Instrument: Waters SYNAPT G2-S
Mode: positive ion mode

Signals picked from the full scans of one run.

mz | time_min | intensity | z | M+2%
172.722 | 11.35 | 9.0e2 | - | -
173.096 | 11.35 | 8.9e2 | - | -
173.072 | 11.35 | 8.7e2 | - | -
172.740 | 11.35 | 8.5e2 | - | -
173.080 | 11.35 | 8.1e2 | - | -
110.962 | 11.35 | 7.2e2 | - | -
108.615 | 11.35 | 7.1e2 | - | -
176.214 | 11.35 | 4.8e2 | - | -
172.922 | 11.37 | 2.5e3 | - | -
108.374 | 11.37 | 2.4e3 | - | -
108.437 | 11.37 | 2.4e3 | - | -
108.295 | 11.37 | 2.2e3 | - | -
108.323 | 11.37 | 2.1e3 | - | -
108.494 | 11.37 | 2.1e3 | - | -
108.352 | 11.37 | 1.7e3 | - | -
172.815 | 11.37 | 1.6e3 | - | -
172.841 | 11.37 | 1.6e3 | - | -
172.793 | 11.37 | 1.5e3 | - | -
108.280 | 11.37 | 1.4e3 | - | -
172.957 | 11.37 | 1.3e3 | - | -
108.528 | 11.37 | 1.2e3 | - | -
172.800 | 11.37 | 1.2e3 | - | -
172.687 | 11.37 | 1.0e3 | - | -
108.234 | 11.37 | 8.6e2 | - | -
172.729 | 11.37 | 6.7e2 | - | -
172.609 | 11.37 | 5.6e2 | - | -
172.632 | 11.37 | 5.5e2 | - | -
270.601 | 11.37 | 5.4e2 | - | -
176.248 | 11.37 | 5.4e2 | - | -
270.578 | 11.37 | 5.3e2 | - | -
270.712 | 11.37 | 5.2e2 | - | -
108.285 | 11.39 | 2.5e3 | - | -
172.754 | 11.39 | 2.2e3 | 3 | -
108.485 | 11.39 | 1.8e3 | - | -
108.379 | 11.39 | 1.7e3 | - | -
172.774 | 11.39 | 1.7e3 | 3 | -
108.471 | 11.39 | 1.6e3 | - | -
108.387 | 11.39 | 1.6e3 | - | -
172.885 | 11.39 | 1.5e3 | - | -
173.054 | 11.39 | 1.3e3 | - | -
108.274 | 11.39 | 1.3e3 | - | -
173.005 | 11.39 | 1.3e3 | - | -
108.566 | 11.39 | 1.3e3 | - | -
108.490 | 11.39 | 1.2e3 | - | -
108.552 | 11.39 | 1.2e3 | - | -
108.265 | 11.39 | 1.1e3 | - | -
108.443 | 11.39 | 1.1e3 | - | -
172.673 | 11.39 | 1.0e3 | - | -
173.127 | 11.39 | 1.0e3 | - | -
173.065 | 11.39 | 9.7e2 | - | -
172.708 | 11.39 | 9.3e2 | - | -
110.917 | 11.39 | 9.0e2 | - | -
108.607 | 11.39 | 8.4e2 | - | -
108.596 | 11.39 | 8.3e2 | - | -
108.222 | 11.39 | 6.0e2 | - | -
106.744 | 11.39 | 5.7e2 | - | -
110.977 | 11.39 | 5.2e2 | - | -
172.987 | 11.41 | 2.3e3 | - | -
172.830 | 11.41 | 2.3e3 | - | -
108.357 | 11.41 | 2.0e3 | - | -
172.973 | 11.41 | 1.8e3 | - | -
108.307 | 11.41 | 1.7e3 | - | -
172.911 | 11.41 | 1.6e3 | - | -
108.512 | 11.41 | 1.6e3 | - | -
172.900 | 11.41 | 1.4e3 | - | -
838.411 | 11.41 | 1.4e3 | 1 | -
108.228 | 11.41 | 1.3e3 | - | -
172.809 | 11.41 | 1.3e3 | - | -
108.418 | 11.41 | 1.2e3 | - | -
108.535 | 11.41 | 1.2e3 | - | -
108.290 | 11.41 | 1.1e3 | - | -
172.962 | 11.41 | 8.5e2 | - | -
838.729 | 11.41 | 7.7e2 | - | -
110.952 | 11.41 | 7.5e2 | - | -
173.042 | 11.41 | 7.2e2 | - | -
109.024 | 11.41 | 7.0e2 | - | -
110.860 | 11.41 | 5.8e2 | - | -
110.884 | 11.41 | 5.5e2 | - | -
106.791 | 11.41 | 5.3e2 | - | -
111.015 | 11.41 | 5.1e2 | - | -
176.185 | 11.41 | 4.9e2 | - | -
172.788 | 11.42 | 1.8e3 | - | -
108.506 | 11.42 | 1.7e3 | - | -
173.037 | 11.42 | 1.5e3 | - | -
172.998 | 11.42 | 1.5e3 | - | -
172.968 | 11.42 | 1.5e3 | - | -
172.907 | 11.42 | 1.4e3 | - | -
108.427 | 11.42 | 1.2e3 | - | -
172.980 | 11.42 | 1.1e3 | - | -
172.653 | 11.42 | 9.9e2 | - | -
172.704 | 11.42 | 9.2e2 | - | -
172.744 | 11.42 | 8.2e2 | - | -
837.498 | 11.42 | 7.5e2 | - | -
173.077 | 11.42 | 6.3e2 | - | -
108.212 | 11.42 | 5.7e2 | - | -
110.940 | 11.42 | 4.6e2 | - | -
172.804 | 11.44 | 1.7e3 | - | -
108.465 | 11.44 | 1.7e3 | - | -
108.311 | 11.44 | 1.3e3 | - | -
172.863 | 11.44 | 1.2e3 | - | -
172.916 | 11.44 | 1.1e3 | - | -
108.560 | 11.44 | 7.2e2 | - | -
110.991 | 11.44 | 6.5e2 | - | -
172.661 | 11.44 | 6.5e2 | - | -
108.259 | 11.44 | 6.2e2 | - | -
180.974 | 11.46 | 1.9e3 | - | -
107.971 | 11.46 | 8.2e2 | - | -
110.913 | 11.46 | 4.6e2 | - | -
108.556 | 11.47 | 6.0e2 | - | -
172.415 | 11.49 | 5.6e2 | - | -
182.999 | 11.49 | 5.4e2 | - | -
115.735 | 11.53 | 7.1e2 | - | -
115.768 | 11.53 | 6.2e2 | - | -
115.750 | 11.53 | 6.0e2 | - | -
115.796 | 11.53 | 5.2e2 | - | -
115.633 | 11.53 | 5.1e2 | - | -
115.709 | 11.53 | 4.9e2 | - | -
115.676 | 11.54 | 6.6e2 | - | -
115.668 | 11.54 | 6.5e2 | - | -
172.310 | 11.54 | 6.3e2 | - | -
182.974 | 11.54 | 5.1e2 | - | -
108.055 | 11.56 | 6.8e2 | - | -
120.953 | 11.56 | 6.6e2 | - | -
108.400 | 11.56 | 6.3e2 | - | -
115.651 | 11.56 | 4.6e2 | - | -
182.801 | 11.59 | 8.9e2 | - | -
115.754 | 11.59 | 8.7e2 | - | -
115.776 | 11.59 | 8.5e2 | - | -
115.686 | 11.59 | 7.5e2 | - | -
115.615 | 11.59 | 6.8e2 | - | -
182.691 | 11.59 | 6.5e2 | - | -
182.626 | 11.59 | 6.4e2 | - | -
115.662 | 11.59 | 6.1e2 | - | -
172.990 | 11.59 | 5.9e2 | - | -
182.848 | 11.59 | 5.5e2 | - | -
115.355 | 11.59 | 4.9e2 | - | -
115.831 | 11.61 | 5.1e2 | - | -
115.717 | 11.62 | 8.6e2 | - | -
115.843 | 11.62 | 7.2e2 | - | -
172.362 | 11.69 | 5.7e2 | - | -
758.215 | 11.69 | 5.4e2 | - | -
108.428 | 11.73 | 5.2e2 | - | -
108.377 | 11.81 | 5.2e2 | - | -
125.025 | 11.83 | 1.2e3 | - | -
142.034 | 11.86 | 9.4e2 | - | -
108.474 | 11.86 | 8.3e2 | - | -
225.008 | 11.87 | 5.6e2 | - | -
126.022 | 11.89 | 1.1e3 | - | -
108.464 | 11.93 | 6.1e2 | - | -
108.405 | 11.96 | 4.7e2 | - | -
124.024 | 12.03 | 5.8e3 | - | -
758.220 | 12.03 | 5.8e2 | - | -
108.354 | 12.03 | 5.1e2 | - | -
297.143 | 12.06 | 1.7e4 | 1 | -
226.107 | 12.08 | 1.5e3 | - | -
306.305 | 12.08 | 5.1e2 | - | -
212.238 | 12.10 | 4.6e2 | - | -
172.911 | 12.13 | 4.6e2 | - | -
180.985 | 12.19 | 7.8e2 | - | -
108.478 | 12.19 | 6.0e2 | - | -
299.148 | 12.21 | 5.6e2 | - | -
143.030 | 12.25 | 1.3e3 | - | -
108.061 | 12.31 | 5.5e2 | - | -
108.403 | 12.39 | 5.2e2 | - | -
101.008 | 12.45 | 8.1e2 | - | -
126.054 | 12.45 | 5.3e2 | - | -
108.035 | 12.46 | 5.9e2 | - | -
162.981 | 12.62 | 4.9e2 | - | -
218.930 | 12.66 | 1.7e3 | - | -
299.149 | 12.66 | 5.4e2 | - | -
120.953 | 12.68 | 8.4e2 | - | -
758.213 | 12.70 | 5.3e2 | - | -
179.990 | 12.73 | 5.4e2 | - | -
108.364 | 12.75 | 5.5e2 | - | -
212.236 | 12.75 | 4.8e2 | - | -
306.305 | 12.78 | 5.7e2 | - | -
143.970 | 12.82 | 4.7e2 | - | -
161.980 | 12.83 | 1.9e3 | - | -
172.345 | 12.83 | 6.5e2 | - | -
313.138 | 12.83 | 5.0e2 | - | -
234.907 | 13.00 | 4.9e2 | - | -
316.906 | 13.02 | 8.7e2 | - | -
142.034 | 13.03 | 8.6e2 | - | -
138.964 | 13.12 | 6.0e2 | - | -
140.002 | 13.17 | 4.7e2 | - | -
172.892 | 13.23 | 5.6e2 | - | -
108.008 | 13.27 | 4.9e2 | - | -
108.286 | 13.34 | 5.1e2 | - | -
108.385 | 13.35 | 5.3e2 | - | -
108.033 | 13.39 | 4.7e2 | - | -
136.931 | 13.41 | 9.1e2 | - | -
182.972 | 13.44 | 4.6e2 | - | -
180.986 | 13.59 | 5.6e2 | - | -
306.305 | 13.71 | 6.0e2 | - | -
760.223 | 13.79 | 5.3e2 | - | -
240.267 | 13.81 | 9.5e2 | - | -
760.216 | 13.91 | 1.5e3 | - | -
761.216 | 13.96 | 7.4e2 | 1 | -
758.216 | 13.98 | 2.7e3 | 1 | -
686.196 | 13.98 | 8.1e2 | - | -
